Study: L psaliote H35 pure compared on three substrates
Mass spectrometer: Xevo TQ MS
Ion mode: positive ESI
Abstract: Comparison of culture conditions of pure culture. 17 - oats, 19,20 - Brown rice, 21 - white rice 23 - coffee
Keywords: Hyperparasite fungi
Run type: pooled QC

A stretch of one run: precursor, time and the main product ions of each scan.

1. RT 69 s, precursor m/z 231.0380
86.0342 61
142.9839 50
145.0094 63
150.0022 55
152.0663 41
156.0040 40
161.0053 75
170.9883 54
175.9255 65
179.1036 74
189.0846 42
191.0458 43
192.1197 51
193.0685 66
193.9308 100
204.0773 45
216.9789 43
217.0555 40

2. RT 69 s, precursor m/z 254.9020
97.9717 43
111.0442 67
124.0392 45
124.9902 50
130.0438 48
155.9394 45
170.9683 100
171.9591 64
173.8655 62
199.0745 43
207.9767 43
212.9756 50
214.9860 52
215.0018 50
217.0072 68
217.9514 63
239.0205 95
240.0368 44

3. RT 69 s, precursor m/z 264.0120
135.1142 10
136.0618 100
137.9780 7
151.9251 7
167.0246 8
180.0439 7
180.9955 9
182.0087 13
186.9671 10
218.0575 11
221.0328 8
222.0137 8
223.1766 7
225.9857 8
226.0293 8
228.0214 8
236.0722 11
246.0557 10

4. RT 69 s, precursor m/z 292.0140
150.0718 36
165.9604 24
188.9736 40
206.9843 79
207.0235 22
207.0344 9
209.9588 17
218.0579 11
219.0645 13
236.0650 17
245.0453 13
247.0631 11
250.9748 30
251.9764 10
264.0634 21
265.0680 10
275.0549 100
276.0562 9

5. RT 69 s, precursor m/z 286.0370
123.9859 36
124.0391 27
151.9805 14
169.9963 25
176.9363 12
186.0600 14
197.0018 15
199.0037 19
199.9999 100
200.9999 15
206.9762 14
225.9912 12
227.0002 21
243.9962 20
245.0084 42
246.0120 17
248.9827 18
268.9804 19

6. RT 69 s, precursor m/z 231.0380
94.0258 39
136.0794 65
145.0170 49
146.9738 39
149.9684 59
152.9043 40
157.0672 100
167.0259 63
175.0302 51
187.0244 39
189.0362 38
189.9627 44
192.9312 55
193.9269 93
202.0847 63
203.0831 43
212.0463 53
217.0283 40

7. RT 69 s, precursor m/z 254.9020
124.9886 44
141.9984 38
159.9848 31
168.9966 55
169.9888 79
170.9931 32
179.0280 50
195.9112 33
197.9731 43
197.9971 61
208.0493 41
212.9974 35
215.0635 79
216.0050 100
221.0084 38
239.0247 43
239.0845 51
239.9821 38

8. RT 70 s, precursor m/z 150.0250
106.0665 7
107.0582 3
108.0459 7
108.0564 5
110.0391 13
111.9698 8
112.9707 4
120.0449 4
121.0248 4
122.0501 5
122.0624 11
123.0691 4
134.0246 3
135.0301 100
136.0183 18
136.0304 20
137.0493 4
150.0221 11

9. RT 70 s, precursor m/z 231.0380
110.0579 54
146.9736 81
149.9546 51
150.9835 74
151.9058 57
151.9874 68
157.0778 66
163.0404 78
165.0602 51
175.9109 62
189.0379 59
189.9361 84
190.9964 62
191.0437 69
191.9750 74
193.0488 60
193.9281 100
214.0966 66

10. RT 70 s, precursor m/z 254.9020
108.9624 64
141.9940 44
145.9654 42
149.9635 58
153.9984 39
167.9884 42
169.0167 40
169.9963 100
170.9872 56
173.9430 53
179.9853 48
194.9850 43
199.9967 63
215.9675 79
215.9923 57
238.0724 69
238.1043 48
239.0257 54

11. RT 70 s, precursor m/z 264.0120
136.0622 100
151.9203 6
164.9977 5
166.9768 5
167.0841 5
172.9974 6
180.9998 12
182.0190 4
184.9549 5
207.9813 5
218.0485 4
222.0064 6
223.9077 5
225.9885 9
226.9832 4
227.0426 5
236.0656 9
246.0660 8

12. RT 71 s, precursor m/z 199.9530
69.0339 60
87.9519 54
96.9616 96
97.9673 100
101.0314 53
106.9901 64
124.8977 49
138.0145 46
139.0387 49
139.9807 55
141.9556 75
158.0982 53
158.9617 100
158.9774 52
159.0496 50
163.0825 94
181.0135 56
185.0256 46

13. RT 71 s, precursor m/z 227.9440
113.9612 50
123.9866 31
132.0636 31
137.0676 27
141.9977 77
144.0097 85
151.0385 28
157.0010 34
157.9872 28
164.0913 100
165.0220 27
166.0993 37
184.0036 29
185.9807 43
186.0572 27
186.9907 35
188.0439 34
212.0620 36

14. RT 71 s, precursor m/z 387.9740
134.9974 20
200.0016 100
220.9551 13
243.9881 18
280.0047 15
281.9929 12
283.0598 19
286.9735 38
287.2310 11
287.9190 16
294.0331 13
298.9994 12
321.0079 12
329.9595 13
343.0121 20
348.9719 13
351.0248 16
373.0729 18

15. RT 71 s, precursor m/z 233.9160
143.0130 67
155.9710 57
163.0443 100
170.9161 46
175.9202 59
189.0190 50
190.0261 40
191.0503 41
191.0727 55
192.9350 42
193.9304 69
194.0570 58
194.9519 67
195.0768 71
195.0908 92
195.9734 67
196.0071 40
216.0436 49

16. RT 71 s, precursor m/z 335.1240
192.9456 21
206.9857 53
206.9966 17
209.9628 25
210.9554 100
232.9657 18
235.9389 15
236.9303 31
248.9986 15
250.9672 26
250.9807 57
251.0251 35
254.9456 37
276.9724 36
277.9701 22
294.0284 16
294.9787 25
295.0105 24

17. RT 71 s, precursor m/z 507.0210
133.0708 52
200.9950 65
300.9977 52
312.9551 62
333.9799 54
336.0235 49
351.9891 75
352.9992 52
361.9687 47
363.0322 51
363.9597 51
400.9476 58
444.0435 100
461.0898 66
470.0275 85
472.0282 70
489.0363 95
491.0450 69

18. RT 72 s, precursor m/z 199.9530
96.9624 98
97.9676 100
98.9697 57
106.9979 45
114.9839 33
117.9342 67
129.0176 31
131.9753 34
140.9588 49
141.9567 61
153.0192 46
157.9898 48
158.9592 51
161.9843 54
173.0473 36
174.0927 35
182.0856 79
186.0537 52

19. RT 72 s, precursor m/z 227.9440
98.9763 13
100.9295 17
124.0772 13
141.9977 100
142.9343 13
144.0086 12
144.0182 15
145.9247 12
147.0144 13
153.9979 13
164.0907 30
167.0128 13
182.0845 19
184.0036 33
185.9836 52
188.0041 13
209.0308 17
211.0491 13

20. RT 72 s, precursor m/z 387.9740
138.0147 25
172.0040 16
200.0059 20
236.9936 18
240.9680 32
243.9911 100
258.0311 14
265.8888 18
284.9577 45
291.9962 16
295.1902 19
301.9678 18
309.3829 15
316.0435 15
328.9385 17
332.0500 15
346.9597 52
371.0109 14

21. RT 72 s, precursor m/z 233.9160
100.9678 28
136.0711 27
136.9979 37
147.9483 44
149.9581 27
153.9584 27
154.9639 35
154.9789 42
155.9668 29
165.0775 28
166.9692 31
175.9190 29
193.9301 64
194.9492 32
195.0888 100
195.9218 45
196.0017 39
217.0530 34

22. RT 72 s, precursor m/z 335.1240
164.9490 28
182.9589 31
188.9716 23
192.9485 39
206.9833 100
209.9662 26
210.9557 70
232.9673 28
236.9350 82
249.0033 34
250.9771 79
251.0242 33
254.9453 92
276.9688 54
277.9757 45
294.9786 33
295.0125 36
296.0083 26

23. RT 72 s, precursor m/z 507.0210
200.0000 72
252.0149 46
276.9768 54
307.0222 48
313.0103 77
314.0107 46
316.9924 48
336.0174 47
337.0012 49
416.0337 58
421.3634 46
422.1112 48
424.9886 54
448.9359 46
470.0155 56
489.0516 53
490.0320 63
507.0149 100

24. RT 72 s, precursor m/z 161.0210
97.9689 4
108.0435 5
109.0643 3
111.9825 4
119.0888 2
120.0039 5
127.9808 4
135.0429 9
136.0774 100
137.0784 5
139.0268 3
139.9821 3
141.9539 3
141.9828 3
142.9002 2
142.9581 4
146.0579 6
146.1057 3

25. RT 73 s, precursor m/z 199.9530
55.9349 33
95.0270 37
96.9599 57
137.0798 30
143.0721 47
146.0934 46
157.9707 40
157.9894 75
159.0260 81
159.0533 100
161.0528 29
163.0410 43
163.0791 78
176.0649 33
181.9927 35
183.0928 47
184.0180 35
186.0456 30

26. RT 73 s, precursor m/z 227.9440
86.1037 14
111.9869 14
117.9357 13
139.9789 20
141.9953 100
144.0099 16
150.1268 17
151.0633 17
157.0041 15
164.0919 47
172.0249 13
178.0940 26
184.0031 45
185.9840 55
186.9276 23
212.0535 13
213.0487 15
216.0075 14

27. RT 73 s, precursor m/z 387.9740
139.9774 26
181.9927 30
200.0006 58
217.9889 25
222.0381 18
240.9714 20
243.0333 20
243.9892 62
253.0165 35
256.0188 17
284.9614 100
289.9095 29
318.0425 19
323.0255 25
328.9467 29
346.9522 41
348.9869 38
349.0161 18

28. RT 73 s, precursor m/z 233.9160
136.9949 45
145.9963 39
147.9531 63
148.9940 30
162.0160 54
164.9888 27
175.9193 48
177.9012 31
193.9299 54
193.9935 37
195.0852 100
195.0951 39
195.1146 35
201.0548 27
206.0841 33
213.9217 29
218.0384 29
219.0362 39

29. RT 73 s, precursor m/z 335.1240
138.0188 26
164.9499 30
182.9627 28
192.9471 39
206.9848 76
210.9564 100
235.9392 23
236.9348 60
249.0107 21
250.9725 82
251.0186 46
254.9457 86
276.9754 22
277.9759 25
294.9774 35
295.0029 25
295.0147 24
295.9699 19

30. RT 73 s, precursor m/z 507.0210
128.0683 38
158.9757 32
164.9178 40
181.9769 41
226.9585 36
231.9929 41
293.1188 36
319.9820 53
336.0163 100
340.0767 35
403.0495 40
406.0154 48
416.0329 35
461.0460 41
470.0324 46
471.0190 39
472.0315 52
489.0343 40

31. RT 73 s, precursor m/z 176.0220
89.9386 7
96.9612 100
107.0843 9
107.9940 7
130.0668 10
133.0514 7
134.0581 19
136.0594 13
137.9605 11
137.9891 27
146.0648 8
148.0389 11
148.0749 10
150.0519 8
151.0232 13
159.0626 7
160.0722 13
162.0774 26

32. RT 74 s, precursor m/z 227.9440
94.0460 21
95.0498 15
100.9680 21
101.9941 16
110.9788 18
124.0772 16
138.0170 17
141.9950 82
144.0103 30
151.0372 28
157.0752 16
160.0002 32
164.0883 100
168.0492 16
171.1151 15
184.0054 29
185.0048 17
188.0230 21

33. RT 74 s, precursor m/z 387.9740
139.9795 30
199.9850 23
199.9986 100
200.9927 22
215.9669 21
228.9908 33
238.0060 27
240.9663 22
241.0208 31
243.9907 99
283.9442 22
289.9079 23
307.9391 21
328.9582 30
328.9826 27
333.8992 27
346.9580 49
349.0241 46

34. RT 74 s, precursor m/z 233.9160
121.0362 25
150.9852 23
150.9978 24
151.0412 22
152.9071 22
163.0425 35
175.9177 33
179.1051 27
181.0151 25
186.0042 21
187.0079 23
193.0649 17
193.9270 100
193.9508 22
195.0919 81
195.9636 19
196.9974 18
201.0272 18

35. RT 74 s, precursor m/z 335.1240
162.0795 18
164.9527 57
206.9867 100
207.9954 16
209.9590 21
210.9575 76
236.9325 45
250.9757 82
250.9889 34
251.0148 41
251.0327 29
251.9801 23
254.9467 64
254.9595 17
276.9666 40
293.0074 37
294.9831 40
295.2237 19

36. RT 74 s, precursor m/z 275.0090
135.0458 3
191.0342 100
192.0371 14
193.9532 2
201.0472 21
217.8544 2
219.0699 2
228.0180 3
233.9559 2
247.0600 3
257.0446 2

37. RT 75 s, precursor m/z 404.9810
138.9464 53
191.0587 58
215.9942 38
264.0014 40
294.3043 50
301.9697 42
304.9755 53
311.3771 58
319.9745 69
321.0164 55
326.9821 43
345.0179 89
346.0266 42
349.0049 100
359.9153 49
363.9627 52
364.0892 66
367.0427 52

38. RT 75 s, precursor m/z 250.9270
132.9629 32
133.9109 46
135.0174 44
136.0619 100
151.9787 54
162.9998 49
165.9940 57
168.9965 37
169.9961 57
170.9681 39
192.9852 37
199.2082 35
202.0146 33
208.9874 48
210.9792 46
211.9995 35
213.0226 37
234.0489 40

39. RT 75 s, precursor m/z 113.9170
89.0419 100

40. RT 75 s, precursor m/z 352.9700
129.9613 23
147.1245 27
163.0461 32
194.0826 26
199.9988 41
204.0149 23
222.1031 100
226.0172 27
236.9556 26
264.0014 44
266.9944 23
285.0513 22
285.0763 25
291.0105 29
312.0184 36
313.1855 20
314.0354 65
314.0529 20

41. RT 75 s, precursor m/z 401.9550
151.9836 52
199.9983 37
215.9945 51
241.0229 36
258.0063 38
260.9793 55
269.0989 52
295.0335 41
301.9379 38
317.0106 50
318.9859 54
322.1673 36
345.0175 100
345.9769 41
349.3852 39
361.0042 94
363.0321 69
385.2737 36

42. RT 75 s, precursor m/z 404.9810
84.0507 66
155.9656 60
184.0020 96
188.0030 47
200.0007 100
206.9602 43
247.0553 54
271.9860 54
276.0009 71
279.0305 45
305.0242 75
312.9015 52
345.0186 55
346.9764 39
354.0526 73
363.0370 56
366.0241 46
381.9596 43

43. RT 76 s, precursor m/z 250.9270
137.9634 58
149.9117 55
149.9761 66
156.0909 50
160.9894 65
166.9627 44
167.0119 75
175.9902 47
192.9833 44
193.0347 41
193.0949 41
195.9622 50
209.1010 43
212.0358 100
212.9811 58
213.0368 42
233.0832 45
234.0520 44

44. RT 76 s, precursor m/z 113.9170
98.0238 100

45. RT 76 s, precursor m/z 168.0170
94.0659 3
96.9600 24
106.0637 4
108.0409 2
122.0580 7
128.9512 12
140.0672 3
149.0733 4
150.0557 100
150.0732 69
151.0585 13
152.0350 6

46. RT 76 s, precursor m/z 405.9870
129.9732 39
140.9697 39
196.0215 30
199.9992 50
203.0017 32
247.0145 29
265.1278 37
266.9898 30
281.1317 29
282.8551 29
321.0176 87
325.1394 34
325.9986 38
340.9062 30
345.0103 41
349.0152 100
388.9995 35
394.9151 39

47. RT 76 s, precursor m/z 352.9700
107.0857 34
155.9978 29
180.0861 43
183.9778 26
186.9642 57
207.9555 25
222.1006 100
249.0011 25
252.9982 33
265.0138 26
266.0034 23
284.8296 27
291.9768 33
312.0135 33
313.0078 39
315.0158 34
336.0401 31
338.0363 24

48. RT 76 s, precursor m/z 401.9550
139.9774 47
184.0016 57
184.0125 49
200.0020 100
200.9982 69
211.0086 35
215.9940 65
232.8799 43
240.9995 51
260.0160 40
270.1195 45
301.0646 34
316.9873 40
342.0236 66
351.9519 38
361.0091 42
363.0404 38
385.0912 34

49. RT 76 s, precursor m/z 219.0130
139.9518 44
140.9642 40
141.0063 100
143.0746 39
146.0581 43
148.0229 50
159.0218 43
161.0697 48
162.0552 40
173.0543 47
177.0962 37
177.9910 55
181.1140 70
181.9946 60
201.0478 90
204.0234 39
204.0634 40
205.0276 43

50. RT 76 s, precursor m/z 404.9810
184.0051 25
191.0318 39
195.9890 23
199.9992 100
214.0630 32
216.9753 27
250.0708 41
256.0238 30
261.9724 26
283.1210 45
298.0300 36
300.9769 30
314.9661 34
321.0266 24
325.9917 23
345.0228 26
345.0379 24
358.9843 28

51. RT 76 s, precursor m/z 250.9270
125.9986 38
133.1043 30
136.0617 48
167.0333 52
168.9987 80
169.9885 32
177.0085 52
182.9905 30
190.9291 32
192.9760 33
194.9788 49
208.0047 32
210.9860 35
210.9976 52
211.9814 42
212.0448 100
213.0330 43
225.8703 36

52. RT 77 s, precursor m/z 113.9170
67.9996 73
89.0356 100

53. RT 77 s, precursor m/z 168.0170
96.9626 15
122.0628 4
126.9563 2
128.9500 20
130.9697 4
140.0542 2
140.0691 4
149.0743 9
149.9296 3
150.0557 92
150.0740 100
151.0577 13
151.0774 10
152.0336 10
153.0474 4
154.0747 3

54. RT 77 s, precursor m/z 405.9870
127.0421 77
172.8576 58
184.0010 82
204.1037 58
229.8859 60
252.9812 59
258.0623 64
258.9993 82
270.9859 63
278.0253 66
291.9075 62
293.0258 100
318.0535 78
324.9903 79
334.0272 60
349.0103 78
366.1115 60
377.0116 62

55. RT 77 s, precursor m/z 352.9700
125.0225 11
222.0983 100
242.0023 10
251.0121 22
257.8399 12
265.9747 18
267.0053 18
268.0885 10
296.0433 15
308.0438 10
309.0385 10
309.9987 12
311.1354 18
313.0000 15
313.9944 10
314.0357 26
335.1676 10
337.9861 11

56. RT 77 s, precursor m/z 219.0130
111.0423 18
126.0410 23
140.9618 27
141.0063 44
141.0174 17
142.9724 16
149.0894 55
152.0558 18
159.0183 28
177.0575 16
179.0155 33
179.0329 16
183.9349 17
201.0450 100
202.0296 16
204.0914 43
204.1416 18
207.0356 36

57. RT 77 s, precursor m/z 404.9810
171.9991 34
172.9786 70
184.0034 82
190.9713 41
199.9990 100
221.0108 55
232.9958 59
267.0225 36
276.0165 46
287.0316 39
305.0225 45
308.1137 41
345.0170 35
345.1802 48
349.0080 65
350.0256 37
362.0597 36
387.8459 46

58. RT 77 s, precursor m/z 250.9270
117.0596 53
151.9186 62
166.0019 57
169.9892 64
179.9676 64
185.0424 63
188.9839 58
193.9069 74
194.0430 52
206.9998 58
209.0976 56
209.1402 67
209.9895 52
210.9793 100
211.0015 84
211.9660 87
212.0007 83
212.9976 91

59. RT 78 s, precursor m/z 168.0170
85.9365 2
96.9612 24
109.0464 3
122.0598 5
124.0494 3
128.9513 11
149.0712 8
150.0534 31
150.0732 100
151.0403 4
151.0554 4
151.0779 5
152.0358 8

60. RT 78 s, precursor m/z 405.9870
136.0765 40
140.9887 41
208.9402 100
291.0631 38
291.8296 40
294.3165 77
317.0246 70
321.0191 55
323.0172 39
324.9920 49
331.0149 67
345.0273 79
346.0207 38
347.1571 47
349.0146 46
363.0418 51
367.0032 39
368.0138 81

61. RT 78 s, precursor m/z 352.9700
95.0883 8
125.0177 8
163.0380 10
199.9960 15
207.9779 14
209.9948 9
222.0999 100
254.8669 12
260.8922 8
266.9901 12
267.0052 17
267.0705 9
270.8215 8
294.9554 8
295.1953 8
312.0129 11
313.1455 8
314.0308 10

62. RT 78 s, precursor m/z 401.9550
151.0021 25
170.9766 63
183.9965 26
184.0073 28
187.0045 31
187.9650 36
199.9978 100
200.0741 35
203.0210 26
230.0106 29
256.0061 29
256.9849 28
257.9654 26
258.0175 28
308.9754 42
342.0209 40
384.1267 32
386.0135 30

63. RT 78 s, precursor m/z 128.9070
59.9578 5
105.0608 5
108.0903 4
112.0390 100
113.0428 8

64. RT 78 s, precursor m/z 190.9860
110.0712 5
138.0650 79
149.0741 7
150.0739 100
151.0742 6
171.0242 2
184.0054 3

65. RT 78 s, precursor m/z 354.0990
111.0406 10
180.0872 27
200.0055 11
204.0845 9
208.0422 9
216.8788 10
222.0999 100
222.8903 11
223.1019 18
229.0143 7
270.0438 9
298.1334 9
312.0403 8
312.9939 9
313.0164 12
317.0103 8
335.0342 15
336.1537 8

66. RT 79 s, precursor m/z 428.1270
136.0595 15
150.0745 100
194.0793 8
195.9967 11
250.0013 7
285.1003 10
299.0595 8
328.9731 73
329.9809 11
331.9788 9
344.9652 7
345.9710 26
346.9707 10
346.9861 25
370.0005 24
385.9720 8
386.9983 14
411.9658 11

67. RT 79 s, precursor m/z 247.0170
132.0086 32
134.0596 37
137.9639 76
168.9379 38
184.0789 34
185.0032 69
191.0659 100
197.8714 42
204.9411 31
204.9905 36
205.0152 32
206.0125 31
206.9151 38
207.9192 59
207.9860 52
208.9734 37
219.0625 71
228.0233 41

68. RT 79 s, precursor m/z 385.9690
184.0068 16
184.9839 8
200.0000 100
214.9573 8
215.9949 8
230.0111 7
243.9815 40
243.9982 18
255.9843 8
266.0680 7
298.9939 9
304.9719 9
321.0137 13
323.0545 11
325.1007 9
345.9716 8
367.0605 13
368.2649 7

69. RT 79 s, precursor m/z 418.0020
140.9956 12
164.9714 13
260.9738 12
278.9964 13
285.0091 14
292.9666 12
293.0257 11
310.0163 12
329.9704 12
333.0042 14
335.0255 100
337.1830 14
339.1971 19
361.0144 40
377.0113 14
378.3278 22
379.0187 57
394.9259 12

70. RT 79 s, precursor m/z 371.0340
73.0494 10
142.0005 7
143.0130 11
169.9890 7
182.0113 11
199.9997 32
200.0167 11
228.0155 100
229.0274 13
230.0126 14
239.0280 12
242.9900 10
243.0581 8
257.0291 7
267.0084 7
325.0041 11
331.0358 7
355.0717 38

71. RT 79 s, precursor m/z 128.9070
112.0406 100
113.0430 7

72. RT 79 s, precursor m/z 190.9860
110.0720 3
138.0662 74
149.0719 6
150.0740 100
151.0764 12
173.0797 2
184.0069 2

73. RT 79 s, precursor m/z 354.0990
179.9876 5
180.0897 9
191.0334 4
194.0805 4
199.9994 6
204.0842 5
220.9710 6
221.1020 4
222.0988 100
222.9506 4
223.1043 11
240.0237 4
297.1113 4
297.9829 4
299.0752 7
312.0187 5
312.0834 6
315.9890 4

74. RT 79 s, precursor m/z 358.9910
150.0797 51
195.9852 35
199.9982 100
212.0076 39
214.0171 51
222.9747 44
228.0167 49
242.0044 34
245.9068 35
268.0409 38
303.0106 35
314.0299 54
316.0587 35
318.0587 54
319.1924 42
320.9937 38
321.0202 37
341.2457 36
